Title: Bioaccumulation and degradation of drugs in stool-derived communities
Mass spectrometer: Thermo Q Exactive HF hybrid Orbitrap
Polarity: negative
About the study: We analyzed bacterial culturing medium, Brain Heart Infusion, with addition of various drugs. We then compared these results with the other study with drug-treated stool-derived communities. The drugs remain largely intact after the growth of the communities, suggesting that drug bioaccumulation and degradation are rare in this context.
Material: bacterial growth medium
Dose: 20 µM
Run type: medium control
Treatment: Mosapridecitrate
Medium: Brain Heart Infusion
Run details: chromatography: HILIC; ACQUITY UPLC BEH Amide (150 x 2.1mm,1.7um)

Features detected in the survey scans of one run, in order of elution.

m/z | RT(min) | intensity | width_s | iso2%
331.207 | 2.28 | 2.9e5 | 2 | -
253.094 | 2.28 | 2.7e5 | 2 | -
238.004 | 2.28 | 1.0e6 | 2 | -
279.012 | 2.28 | 9.8e5 | 2 | -
316.140 | 2.28 | 8.9e5 | 2 | -
184.072 | 2.28 | 7.4e5 | 4 | -
551.320 | 2.28 | 4.6e5 | 6 | -
240.001 | 2.28 | 4.5e5 | 1 | -
208.114 | 2.28 | 3.6e5 | 2 | -
196.072 | 2.28 | 3.5e5 | 4 | -
72.008 | 2.28 | 1.8e5 | 2 | -
313.117 | 2.28 | 1.6e5 | 3 | -
467.191 | 2.29 | 1.5e6 | 2 | -
406.118 | 2.29 | 1.2e6 | 2 | -
241.038 | 2.29 | 7.1e5 | 2 | -
165.068 | 2.29 | 6.8e5 | 2 | -
490.079 | 2.29 | 6.6e5 | 2 | -
451.068 | 2.29 | 5.5e5 | 2 | -
210.077 | 2.29 | 5.1e5 | 2 | -
310.002 | 2.29 | 3.0e5 | 2 | -
62.008 | 2.29 | 2.9e5 | 2 | -
236.104 | 2.29 | 2.8e5 | 2 | -
405.927 | 2.29 | 2.8e5 | 2 | -
62.009 | 2.29 | 2.4e5 | 2 | -
551.154 | 2.29 | 2.3e5 | 2 | -
325.000 | 2.29 | 2.2e5 | 2 | -
292.076 | 2.29 | 2.1e5 | 2 | -
543.190 | 2.29 | 1.9e5 | 3 | -
163.482 | 2.29 | 1.9e5 | 2 | -
417.226 | 2.30 | 1.0e6 | 2 | -
499.918 | 2.30 | 7.5e5 | 2 | -
454.967 | 2.30 | 6.1e5 | 2 | -
242.078 | 2.30 | 5.8e5 | 2 | -
417.954 | 2.30 | 4.0e5 | 2 | -
238.131 | 2.30 | 2.8e5 | 2 | -
342.179 | 2.30 | 2.7e5 | 3 | -
501.916 | 2.30 | 2.6e5 | 2 | -
538.928 | 2.30 | 2.4e5 | 2 | -
164.663 | 2.30 | 1.8e5 | 2 | -
375.108 | 2.30 | 1.3e5 | 2 | -
291.146 | 2.30 | 1.4e6 | 3 | -
257.162 | 2.30 | 4.4e5 | 3 | -
288.084 | 2.30 | 4.2e5 | 2 | -
583.879 | 2.30 | 3.9e5 | 2 | -
410.170 | 2.30 | 3.5e5 | 5 | -
303.167 | 2.30 | 3.4e5 | 3 | -
333.122 | 2.30 | 3.0e5 | 1 | -
667.840 | 2.30 | 2.6e5 | 1 | -
257.068 | 2.30 | 1.9e5 | 2 | -
384.154 | 2.30 | 1.8e5 | 3 | -
392.194 | 2.30 | 1.4e5 | 2 | -
363.179 | 2.31 | 1.1e6 | 3 | -
298.880 | 2.31 | 1.1e6 | 3 | -
397.246 | 2.31 | 8.8e5 | 4 | -
247.112 | 2.31 | 7.4e5 | 3 | -
197.066 | 2.31 | 6.9e5 | 5 | -
431.230 | 2.31 | 6.2e5 | 3 | -
409.184 | 2.31 | 6.1e5 | 3 | -
337.152 | 2.31 | 3.7e5 | 2 | -
370.815 | 2.31 | 3.5e5 | 3 | -
288.851 | 2.31 | 1.8e5 | 5 | -
300.135 | 2.31 | 1.8e5 | 3 | -
245.093 | 2.31 | 1.7e5 | 2 | -
538.738 | 2.31 | 1.7e5 | 3 | -
800.652 | 2.31 | 1.5e5 | 2 | -
92.006 | 2.31 | 1.3e5 | 13 | -
464.805 | 2.32 | 1.5e6 | 3 | 37
291.099 | 2.32 | 1.0e6 | 3 | -
548.767 | 2.32 | 9.8e5 | 3 | -
382.842 | 2.32 | 8.7e5 | 3 | -
381.972 | 2.32 | 6.9e5 | 2 | -
425.205 | 2.32 | 5.2e5 | 3 | -
632.729 | 2.32 | 5.0e5 | 3 | -
550.765 | 2.32 | 4.2e5 | 3 | -
214.919 | 2.32 | 3.2e5 | 2 | -
634.727 | 2.32 | 2.6e5 | 2 | -
716.690 | 2.32 | 2.5e5 | 3 | -
633.856 | 2.32 | 2.5e5 | 2 | -
375.060 | 2.32 | 2.2e5 | 2 | -
454.777 | 2.32 | 1.9e5 | 4 | -
345.086 | 2.32 | 1.9e5 | 3 | -
439.220 | 2.32 | 1.9e5 | 3 | -
153.032 | 2.32 | 1.6e5 | 3 | -
718.689 | 2.32 | 1.3e5 | 2 | -
261.124 | 2.33 | 1.4e6 | 3 | -
299.138 | 2.33 | 8.8e5 | 3 | -
200.067 | 2.33 | 5.3e5 | 3 | -
224.115 | 2.33 | 4.5e5 | 2 | -
465.933 | 2.33 | 4.2e5 | 2 | -
549.895 | 2.33 | 4.1e5 | 2 | -
372.812 | 2.33 | 2.0e5 | 4 | -
635.854 | 2.33 | 1.8e5 | 2 | -
456.774 | 2.33 | 1.7e5 | 3 | -
279.084 | 2.33 | 1.4e5 | 3 | -
540.736 | 2.33 | 1.3e5 | 3 | -
243.062 | 2.33 | 6.1e5 | 3 | -
429.218 | 2.33 | 5.0e5 | 3 | -
170.057 | 2.33 | 3.4e5 | 2 | -
468.148 | 2.33 | 2.8e5 | 3 | -
134.046 | 2.33 | 2.4e5 | 10 | -
196.946 | 2.33 | 2.3e5 | 4 | -
131.084 | 2.33 | 2.0e5 | 3 | -
282.156 | 2.33 | 1.7e5 | 3 | -
243.171 | 2.33 | 1.5e5 | 7 | -
211.082 | 2.33 | 1.4e5 | 5 | -
318.158 | 2.34 | 1.1e6 | 2 | -
310.151 | 2.34 | 1.0e6 | 2 | -
332.165 | 2.34 | 5.9e5 | 3 | -
176.092 | 2.34 | 2.0e5 | 3 | -
311.102 | 2.35 | 9.8e5 | 3 | 6
119.034 | 2.35 | 8.0e5 | 3 | -
293.151 | 2.35 | 7.1e5 | 4 | -
333.178 | 2.35 | 4.7e5 | 2 | -
287.173 | 2.35 | 3.9e5 | 2 | -
395.063 | 2.35 | 1.6e5 | 3 | -
237.099 | 2.35 | 3.5e5 | 2 | -
498.203 | 2.35 | 1.7e5 | 2 | -
357.215 | 2.36 | 5.9e5 | 3 | -
185.045 | 2.36 | 5.0e5 | 2 | -
210.125 | 2.36 | 3.9e5 | 2 | -
228.137 | 2.36 | 2.2e5 | 3 | -
428.251 | 2.36 | 1.7e5 | 2 | -
455.288 | 2.36 | 1.5e5 | 2 | -
323.149 | 2.36 | 1.4e5 | 2 | -
265.989 | 2.37 | 1.5e6 | 2 | -
361.107 | 2.37 | 7.3e5 | 2 | -
360.131 | 2.37 | 7.1e5 | 2 | -
229.083 | 2.37 | 6.4e5 | 3 | -
364.188 | 2.37 | 5.9e5 | 3 | -
210.088 | 2.37 | 5.6e5 | 2 | -
406.105 | 2.37 | 5.6e5 | 2 | -
448.230 | 2.37 | 4.8e5 | 2 | -
267.986 | 2.37 | 4.3e5 | 2 | -
491.194 | 2.37 | 3.9e5 | 2 | -
128.071 | 2.37 | 3.9e5 | 3 | -
360.099 | 2.37 | 3.6e5 | 2 | -
362.176 | 2.37 | 3.1e5 | 2 | -
229.050 | 2.37 | 2.4e5 | 2 | -
180.899 | 2.37 | 2.3e5 | 3 | -
263.117 | 2.37 | 2.3e5 | 2 | -
279.099 | 2.37 | 2.1e5 | 2 | -
240.099 | 2.37 | 2.1e5 | 3 | -
194.013 | 2.37 | 2.1e5 | 2 | -
359.979 | 2.37 | 1.8e5 | 3 | -
317.021 | 2.37 | 1.8e5 | 2 | -
147.066 | 2.37 | 1.7e5 | 9 | -
239.078 | 2.37 | 1.7e5 | 6 | -
260.071 | 2.37 | 1.7e5 | 3 | -
338.167 | 2.37 | 1.7e5 | 2 | -
424.122 | 2.37 | 1.7e5 | 2 | -
94.980 | 2.37 | 1.5e5 | 3 | -
123.056 | 2.37 | 1.5e5 | 2 | -
346.162 | 2.37 | 1.5e5 | 3 | -
477.284 | 2.37 | 1.5e5 | 3 | -
415.257 | 2.37 | 1.4e5 | 3 | -
171.077 | 2.37 | 1.3e5 | 3 | -
136.909 | 2.37 | 1.3e5 | 3 | -
113.024 | 2.38 | 1.3e6 | 3 | -
527.247 | 2.38 | 1.0e6 | 3 | -
266.088 | 2.38 | 1.0e6 | 2 | -
71.013 | 2.38 | 9.8e5 | 3 | -
68.995 | 2.38 | 9.0e5 | 9 | -
254.067 | 2.38 | 8.2e5 | 2 | -
256.059 | 2.38 | 7.9e5 | 2 | -
143.034 | 2.38 | 7.7e5 | 3 | -
101.024 | 2.38 | 6.9e5 | 4 | -
336.170 | 2.38 | 5.3e5 | 3 | -
61.987 | 2.38 | 4.9e5 | 2 | -
480.257 | 2.38 | 4.7e5 | 3 | -
201.088 | 2.38 | 4.7e5 | 2 | -
348.160 | 2.38 | 4.4e5 | 3 | -
401.241 | 2.38 | 4.3e5 | 3 | -
284.071 | 2.38 | 3.9e5 | 2 | -
131.034 | 2.38 | 3.9e5 | 3 | -
220.082 | 2.38 | 3.8e5 | 2 | -
377.194 | 2.38 | 3.7e5 | 3 | -
537.305 | 2.38 | 3.5e5 | 3 | -
275.089 | 2.38 | 3.3e5 | 3 | -
172.061 | 2.38 | 2.9e5 | 3 | -
274.023 | 2.38 | 2.8e5 | 3 | -
334.178 | 2.38 | 2.8e5 | 2 | -
149.045 | 2.38 | 2.7e5 | 3 | -
242.052 | 2.38 | 2.6e5 | 2 | -
389.183 | 2.38 | 2.5e5 | 2 | -
258.056 | 2.38 | 2.4e5 | 2 | -
352.165 | 2.38 | 2.3e5 | 2 | -
399.189 | 2.38 | 2.2e5 | 3 | -
235.072 | 2.38 | 2.1e5 | 2 | -
94.994 | 2.38 | 2.0e5 | 4 | -
385.246 | 2.38 | 1.9e5 | 2 | -
461.241 | 2.38 | 1.8e5 | 3 | -
231.992 | 2.38 | 1.6e5 | 2 | -
140.985 | 2.38 | 1.5e5 | 2 | -
275.010 | 2.38 | 1.4e5 | 2 | -
174.040 | 2.38 | 1.4e6 | 3 | -
296.099 | 2.38 | 1.1e6 | 2 | -
545.283 | 2.38 | 7.4e5 | 3 | -
189.040 | 2.38 | 6.9e5 | 2 | -
201.124 | 2.38 | 5.5e5 | 2 | -
366.046 | 2.38 | 5.4e5 | 2 | -
